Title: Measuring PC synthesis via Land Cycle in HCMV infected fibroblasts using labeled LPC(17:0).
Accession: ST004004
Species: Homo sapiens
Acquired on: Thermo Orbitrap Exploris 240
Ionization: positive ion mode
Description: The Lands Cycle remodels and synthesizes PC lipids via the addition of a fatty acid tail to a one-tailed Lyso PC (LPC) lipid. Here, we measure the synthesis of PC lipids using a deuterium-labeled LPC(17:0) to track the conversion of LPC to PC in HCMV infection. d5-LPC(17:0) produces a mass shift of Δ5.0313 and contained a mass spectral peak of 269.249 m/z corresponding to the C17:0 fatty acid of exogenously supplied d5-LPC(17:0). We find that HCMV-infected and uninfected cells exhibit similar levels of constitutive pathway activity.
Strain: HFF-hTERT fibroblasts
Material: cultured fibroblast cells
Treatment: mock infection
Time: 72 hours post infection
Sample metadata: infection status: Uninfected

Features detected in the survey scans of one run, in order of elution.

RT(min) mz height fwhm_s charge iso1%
6.04 391.2133 1.4e5 4 - -
6.04 743.4826 1.3e5 4 - -
6.04 975.7438 1.3e5 3 - -
6.04 760.5481 1.2e5 16 - -
6.04 383.2832 1.2e5 7 - -
6.04 621.6286 1.2e5 5 1 46
6.04 397.4154 1.1e5 3 - -
6.04 750.5998 1.1e5 6 1 58
6.04 561.4817 8.9e4 7 - -
6.04 527.1878 8.7e4 5 - -
6.04 841.4975 7.5e4 6 1 67
6.04 429.3725 7.4e4 3 - -
6.04 296.2947 6.6e4 8 - -
6.04 767.4826 6.3e4 5 - -
6.04 759.5355 6.0e4 19 - -
6.04 268.2634 6.0e4 6 - -
6.04 458.3052 5.9e4 3 - -
6.04 240.2322 5.4e4 3 - -
6.06 911.7491 3.7e5 5 1 56
6.06 878.7794 2.5e5 5 1 52
6.06 593.5976 1.3e5 4 - -
6.06 490.3162 1.3e5 17 - -
6.06 523.2993 9.1e4 5 - -
6.06 425.4465 8.9e4 4 - -
6.06 756.5146 7.3e4 7 - -
6.06 840.5733 6.6e4 19 - -
6.06 586.4870 6.3e4 6 - -
6.06 824.5426 5.7e4 6 - -
6.06 860.5420 5.7e4 5 - -
6.07 606.4490 4.3e5 8 1 46
6.07 541.4461 2.4e5 5 1 27
6.07 640.5507 1.9e5 6 1 49
6.07 616.4627 1.7e5 7 1 31
6.07 734.5326 1.5e5 7 1 42
6.07 497.3815 1.0e5 58 - -
6.07 784.5474 6.2e4 26 1 74
6.07 581.4368 5.4e4 8 - -
6.08 628.5506 7.6e5 7 1 44
6.08 600.5195 6.1e5 7 1 36
6.08 579.4018 5.5e5 5 1 37
6.08 385.3465 2.2e5 4 1 29
6.08 425.3389 1.9e5 4 1 38
6.08 631.4153 1.6e5 5 1 23
6.08 886.5562 1.3e5 12 1 73
6.08 528.4106 9.5e4 78 - -
6.08 367.3358 9.0e4 5 - -
6.08 752.5870 8.9e4 3 - -
6.08 891.5128 8.2e4 10 - -
6.08 792.5747 8.1e4 11 - -
6.08 648.4052 6.5e4 4 - -
6.08 338.2842 6.3e4 24 - -
6.08 382.1706 6.2e4 43 - -
6.08 758.5688 6.0e4 18 - -
6.08 834.5222 5.9e4 28 - -
6.08 744.5161 5.6e4 21 - -
6.10 425.3624 4.4e5 7 1 26
6.10 650.4751 2.4e5 7 1 43
6.10 931.7175 2.3e5 3 - -
6.10 585.4834 1.8e5 7 - -
6.10 1022.6606 1.5e5 5 1 65
6.10 674.5042 1.5e5 6 1 42
6.10 953.7040 1.1e5 7 1 64
6.10 1044.6427 9.7e4 4 - -
6.10 1103.8662 7.6e4 4 1 72
6.10 788.5426 6.4e4 29 1 50
6.10 768.5524 6.0e4 20 - -
6.11 673.5272 2.5e5 7 1 47
6.11 969.7911 1.9e5 5 1 62
6.11 1243.7525 8.9e4 3 1 75
6.11 1265.7344 7.7e4 3 - -
6.11 761.5512 7.2e4 14 - -
6.11 485.3999 6.4e4 4 - -
6.11 721.5204 5.8e4 8 - -
6.13 812.5422 5.0e5 5 1 48
6.13 719.5692 4.8e5 7 1 41
6.13 817.4980 3.9e5 5 1 52
6.13 839.4795 1.6e5 4 1 54
6.13 764.5429 1.5e5 7 1 66
6.13 747.5166 1.4e5 5 - -
6.13 791.4801 1.1e5 5 1 48
6.13 274.2740 8.5e4 81 - -
6.13 818.5900 8.4e4 9 1 72
6.13 741.5510 8.0e4 6 - -
6.13 311.2579 7.3e4 5 - -
6.13 844.6048 5.4e4 20 - -
6.14 769.4982 2.5e5 7 1 48
6.14 471.2141 9.9e4 73 - -
6.14 285.0095 5.5e4 21 - -
6.15 720.5168 1.2e5 9 - -
6.15 514.4206 6.6e4 3 - -
6.17 887.6917 2.0e5 3 1 43
6.17 632.4647 9.0e4 12 1 46
6.17 1027.8329 8.5e4 6 1 87
6.17 1032.6432 6.5e4 3 - -
6.17 862.5578 6.2e4 9 1 74
6.17 708.5169 6.2e4 2 - -
6.18 934.6386 1.8e5 6 1 67
6.18 506.4203 1.4e5 21 1 40
6.18 661.5276 1.3e5 6 1 46
6.18 1010.6607 1.1e5 3 - -
6.18 708.5614 9.9e4 4 - -
6.18 691.5380 9.3e4 7 1 45
6.18 786.5636 6.5e4 15 - -
6.19 441.2975 5.0e5 14 1 27
6.19 1244.7839 1.7e5 4 1 70
6.19 532.4361 5.7e4 6 - -
6.21 865.4952 6.2e5 5 1 50
6.21 821.5317 5.1e5 5 1 49
6.21 385.2738 2.9e5 6 1 30
6.21 549.4877 1.4e5 6 1 36
6.21 679.5977 1.4e5 7 1 34
6.21 933.4825 1.3e5 5 1 54
6.21 922.6518 8.5e4 6 1 50
6.21 809.5163 7.1e4 4 - -
6.21 869.5093 7.0e4 4 1 54
6.22 520.4360 6.9e5 14 1 29
6.22 676.4907 4.3e5 12 1 35
6.22 850.2499 3.4e5 4 1 66
6.22 803.5214 2.1e5 7 1 43
6.22 226.2529 1.6e5 4 - -
6.22 819.5143 1.1e5 9 1 55
6.22 831.4986 1.1e5 5 1 70
6.22 927.4649 6.3e4 5 - -
6.22 826.5432 6.0e4 5 1 36
6.24 790.5585 2.9e5 25 1 46
6.24 843.6657 1.6e5 4 1 52
6.24 762.5643 1.4e5 10 1 45
6.24 773.5321 8.2e4 6 1 60
6.24 815.5619 6.3e4 13 - -
6.25 1062.6536 4.1e5 4 1 63
6.25 795.5139 2.4e5 7 1 53
6.25 1203.7326 2.2e5 4 1 73
6.25 337.2736 5.8e4 10 - -
6.25 1225.7159 5.4e4 3 - -
6.26 507.3655 4.3e5 14 - -
6.26 1181.7508 3.6e5 4 1 76
6.28 341.2685 2.3e5 15 - -
6.28 745.4985 1.7e5 3 - -
6.28 566.4179 1.3e5 4 1 27
6.28 783.5137 1.1e5 6 1 46
6.28 716.2287 1.0e5 4 1 58
6.28 736.5484 8.7e4 15 1 50
6.28 778.5588 6.8e4 4 - -
6.28 723.5167 6.5e4 3 - -
6.29 717.5536 4.1e5 7 1 43
6.29 664.4909 2.4e5 9 1 33
6.29 852.5584 2.4e5 7 1 41
6.29 814.5589 1.5e5 10 - -
6.29 721.5851 1.3e5 7 1 48
6.29 835.5322 1.2e5 7 - -
6.29 739.5354 7.6e4 7 1 65
6.29 738.6085 7.1e4 5 - -
6.29 523.3394 5.9e4 15 - -
6.29 421.3289 5.7e4 6 - -
6.29 504.4166 5.5e4 16 - -
6.30 804.6107 3.2e5 14 1 48
6.30 575.5033 2.7e5 7 1 33
6.30 857.5139 2.4e5 7 1 47
6.30 722.5327 2.3e5 8 - -
6.30 900.5583 2.2e5 4 1 52
6.30 845.5299 2.0e5 5 - -
6.30 864.5737 1.9e5 7 1 62
6.30 905.5145 1.5e5 5 1 68
6.30 623.5031 1.2e5 5 - -
6.30 387.2894 9.1e4 4 - -
6.30 544.4571 9.0e4 14 1 40
6.30 879.4957 8.7e4 7 1 67
6.30 823.5481 8.5e4 3 - -
6.30 687.5429 7.6e4 10 - -
6.30 927.4950 7.0e4 4 - -
6.30 752.5697 5.4e4 8 - -
6.32 799.6400 1.2e5 3 - -
6.32 869.5294 1.2e5 7 1 60
6.33 599.5033 6.4e5 4 1 46
6.33 859.5322 3.6e5 4 1 58
6.33 903.4955 2.6e5 4 1 52
6.33 722.5690 7.4e4 7 - -
6.35 1090.6663 3.8e5 4 1 60
6.35 721.6447 3.0e5 11 1 52
6.35 1072.6557 2.6e5 4 1 80
6.35 1006.6653 2.3e5 5 1 45
6.35 1114.6466 2.1e5 4 1 50
6.35 1104.6177 1.6e5 4 1 62
6.35 1062.6321 1.5e5 4 1 76
6.35 1041.7029 1.5e5 3 1 78
6.35 1108.6299 1.1e5 3 1 80
6.35 520.5087 1.0e5 3 - -
6.35 1068.6851 9.7e4 4 - -
6.35 1125.7974 8.5e4 3 - -
6.35 252.2685 8.4e4 3 - -
6.35 1131.6361 7.4e4 4 - -
6.35 1134.6729 7.2e4 3 - -
6.35 1071.6595 7.1e4 3 - -
6.35 891.5113 5.9e4 5 - -
6.36 766.5585 5.2e5 4 1 47
6.36 749.5319 4.8e5 3 1 43
6.36 793.4956 3.7e5 4 1 48
6.36 209.1171 3.5e5 30 - -
6.36 313.2736 3.4e5 4 1 16
6.36 395.3495 2.3e5 4 - -
6.36 731.5213 1.6e5 4 - -
6.36 705.5535 1.4e5 7 1 42
6.36 373.3675 1.2e5 3 - -
6.36 508.3689 1.2e5 14 - -
6.36 796.6498 9.7e4 5 - -
6.36 861.4820 9.0e4 4 - -
6.36 850.6519 8.9e4 5 - -
6.36 485.2726 8.7e4 25 - -
6.36 434.3345 6.9e4 13 - -
6.36 342.2718 6.3e4 15 - -
6.36 471.4045 6.1e4 16 - -
6.37 774.5635 3.4e5 54 1 56
6.37 680.5223 1.7e5 7 1 45
6.37 816.5743 1.5e5 9 1 47
6.37 746.5326 1.5e5 23 1 57
6.37 765.5123 1.2e5 8 - -
6.37 1003.7756 1.1e5 3 - -
6.37 801.5826 1.0e5 39 - -
6.37 588.5104 6.6e4 12 - -
6.37 566.4542 6.6e4 15 - -
6.37 660.4969 5.8e4 6 - -
6.39 926.5737 1.8e5 6 1 53
6.39 878.6189 1.4e5 3 1 44
6.39 931.5300 1.1e5 4 1 48
6.39 1042.6869 8.8e4 3 - -
6.39 900.6000 7.8e4 4 - -
6.39 906.2577 5.4e4 6 - -
6.39 636.4961 5.3e4 9 - -
6.39 820.6052 5.3e4 9 - -
6.40 433.3312 2.0e5 12 - -
6.40 997.4986 1.1e5 5 - -
6.40 986.6678 1.1e5 4 1 57
6.40 799.5483 6.5e4 4 - -
6.40 649.5186 6.1e4 6 - -
6.41 885.5475 7.0e5 5 1 60
6.41 929.5109 5.2e5 5 1 58
6.41 755.6134 1.3e5 3 - -
6.41 534.4517 1.1e5 12 1 53
6.41 455.3133 1.0e5 12 - -
6.41 735.4994 9.2e4 18 - -
6.43 748.5480 6.2e5 13 1 43
6.43 592.4705 8.9e4 7 - -
6.43 517.4466 8.8e4 60 - -
6.43 399.3833 8.4e4 3 - -
6.43 933.5263 6.9e4 6 - -
6.43 440.3582 5.5e4 61 - -
6.44 757.5370 3.4e5 5 1 43
6.44 887.4981 1.6e5 5 1 41
6.44 421.3651 1.2e5 3 - -
6.44 876.6674 1.2e5 6 1 55
6.44 756.4775 9.4e4 21 1 69
6.44 881.4814 9.3e4 6 - -
6.44 770.5306 7.0e4 12 - -
6.46 819.5112 7.6e5 5 1 44
6.46 690.5065 4.0e5 14 1 45
6.46 750.5643 3.8e5 10 1 49
6.46 608.4648 3.5e5 9 1 31
6.46 734.4961 1.9e5 16 - -
6.46 738.5639 1.7e5 11 1 62
6.46 437.3601 1.1e5 3 - -
6.46 603.5349 6.8e4 5 - -
6.46 397.3676 6.4e4 3 - -
6.46 467.2211 5.8e4 42 - -
6.46 823.5270 5.8e4 6 - -
6.46 863.5182 5.8e4 6 - -
6.46 783.5341 5.5e4 4 - -
6.46 813.4929 5.3e4 6 - -
6.47 840.5736 2.5e5 9 1 60
6.47 400.1812 1.3e5 58 - -
6.47 846.5316 1.1e5 12 - -
6.47 867.5107 9.4e4 4 - -
6.47 871.5290 7.5e4 7 - -
6.47 589.5189 7.1e4 7 - -
6.47 866.5733 6.9e4 5 1 73
6.47 773.5506 6.5e4 18 - -
6.47 724.4886 5.7e4 20 - -
6.48 1026.6922 6.2e5 5 1 55
6.48 366.3729 6.1e5 6 1 27
6.48 568.4569 3.8e5 4 1 34
6.48 1048.6740 3.8e5 4 1 65
6.48 791.5274 2.1e5 7 1 32
6.48 928.5898 1.8e5 6 - -
6.48 635.4838 1.1e5 13 - -
6.48 768.4753 8.3e4 7 - -
6.48 610.4098 6.3e4 13 - -
6.50 662.4753 2.4e5 7 1 34
6.50 801.5513 1.6e5 4 - -
6.50 844.6127 1.3e5 4 - -
6.50 706.5376 1.1e5 7 1 62
6.51 700.4883 3.6e5 11 1 43
6.51 890.5736 2.3e5 6 1 47
6.51 895.5291 2.0e5 4 1 53
6.51 240.2686 1.6e5 3 - -
6.51 842.5896 1.0e5 9 - -
6.51 684.4570 9.8e4 7 - -
6.51 419.2428 9.4e4 67 - -
6.51 847.5458 7.3e4 5 - -
6.51 952.5933 7.1e4 3 - -
6.51 917.5109 6.7e4 4 - -
6.52 808.5104 3.5e5 31 - -
6.52 925.2686 2.7e5 4 1 68
6.52 463.3781 2.4e5 5 1 37
6.52 613.5186 1.5e5 6 1 37
6.52 830.4931 1.5e5 16 - -
6.52 736.5483 1.1e5 15 - -
6.52 873.5473 1.0e5 6 1 59
6.52 721.5860 7.8e4 6 1 52
6.52 788.5791 7.3e4 21 1 56
6.52 288.9218 6.0e4 37 - -
6.54 924.2681 2.8e5 4 - -
6.54 1038.6921 1.8e5 4 1 90
6.54 699.5408 1.8e5 8 1 42
6.54 1060.6741 1.6e5 4 - -
6.54 445.3677 1.4e5 4 - -
6.54 761.5147 1.1e5 16 - -
6.54 866.5896 9.0e4 7 1 69
6.54 640.5874 8.8e4 7 - -
6.54 871.5448 7.1e4 7 - -
6.54 807.5565 6.3e4 13 - -
6.54 702.3995 5.6e4 7 - -
6.55 634.4804 3.2e5 11 - -
6.55 1277.7700 1.3e5 4 - -
6.55 536.5036 1.3e5 6 - -
6.55 1255.7883 1.1e5 3 - -
6.55 365.3049 8.8e4 7 - -
6.55 949.4987 8.7e4 4 1 56
6.55 531.2717 7.0e4 26 - -
6.56 854.5739 8.0e5 6 1 64
6.56 601.5188 7.2e5 4 1 44
6.56 837.5475 5.9e5 5 1 45
6.56 861.5490 3.9e5 4 1 53
6.56 823.5451 3.7e5 6 1 44
6.56 881.5113 3.3e5 6 1 50
6.56 905.5111 2.4e5 6 1 54
6.56 801.5632 1.6e5 4 1 53
6.56 528.4039 1.1e5 10 1 50
6.56 453.2247 9.9e4 29 - -
6.56 738.6236 9.5e4 4 - -
6.56 830.5896 6.7e4 7 - -
6.56 938.6672 6.7e4 3 - -
6.56 733.5568 6.3e4 11 - -
6.56 835.5451 5.9e4 5 - -
6.58 711.5405 7.5e5 8 1 41
6.58 741.5510 4.7e5 7 1 40
6.58 818.5898 2.7e5 5 1 48
6.58 469.3651 2.2e5 4 1 40
6.58 548.5037 2.0e5 4 - -
6.58 730.5278 1.6e5 5 - -
6.58 779.5273 1.0e5 7 - -
6.58 764.5791 8.8e4 10 - -
6.58 852.4746 7.9e4 15 - -
6.58 1259.7983 6.3e4 3 - -
6.58 210.1206 5.9e4 49 - -
6.59 799.5667 9.7e4 22 - -
6.59 916.5890 8.5e4 5 - -
6.59 401.2793 8.3e4 4 - -
6.59 377.1958 5.8e4 53 - -
6.59 448.2693 5.4e4 14 - -
6.61 736.4905 2.1e5 7 1 55
6.61 1209.7819 1.8e5 4 1 66
6.61 794.4909 1.3e5 10 - -
6.61 732.5537 8.6e4 12 - -
6.61 758.4719 8.4e4 4 - -
6.61 732.4545 6.7e4 5 - -
6.61 809.5380 6.2e4 5 - -
6.62 726.5040 7.3e5 14 1 47
6.62 738.5485 3.0e5 4 1 58
6.62 698.5560 1.8e5 3 - -
6.62 562.5192 1.1e5 4 - -
6.62 1231.7653 1.1e5 3 - -
6.62 313.2736 5.9e4 7 - -
6.62 613.1806 5.5e4 16 - -
6.63 688.4906 3.8e5 11 1 44
6.63 716.5665 2.4e5 4 - -
6.63 512.5036 2.0e5 9 1 40
6.63 809.5147 1.8e5 16 - -
6.63 466.2587 1.7e5 67 - -
6.63 762.5636 1.5e5 10 - -
6.63 710.4723 1.4e5 7 - -
6.63 871.6970 1.0e5 3 - -
6.63 734.4728 9.9e4 4 - -
6.63 831.4966 7.6e4 13 - -
6.65 712.4904 2.2e5 6 1 49
6.65 760.5113 1.9e5 20 - -
6.65 886.6214 1.4e5 4 - -
6.65 773.5295 1.4e5 4 - -
6.65 790.2470 1.3e5 4 - -
6.65 402.2083 6.2e4 27 - -
6.65 811.5450 6.0e4 5 - -
6.66 863.5630 8.1e5 7 1 47
6.66 907.5267 4.9e5 6 1 54
6.66 324.9865 3.2e5 4 - -
6.66 638.6553 2.9e5 5 1 40
6.66 707.5307 2.4e5 12 - -
6.66 864.6390 1.6e5 4 - -
6.66 964.6829 1.2e5 5 - -
6.66 586.4524 1.1e5 26 - -
6.66 282.2791 1.0e5 8 - -
6.66 811.4810 8.4e4 7 - -
6.66 299.0616 7.7e4 11 - -
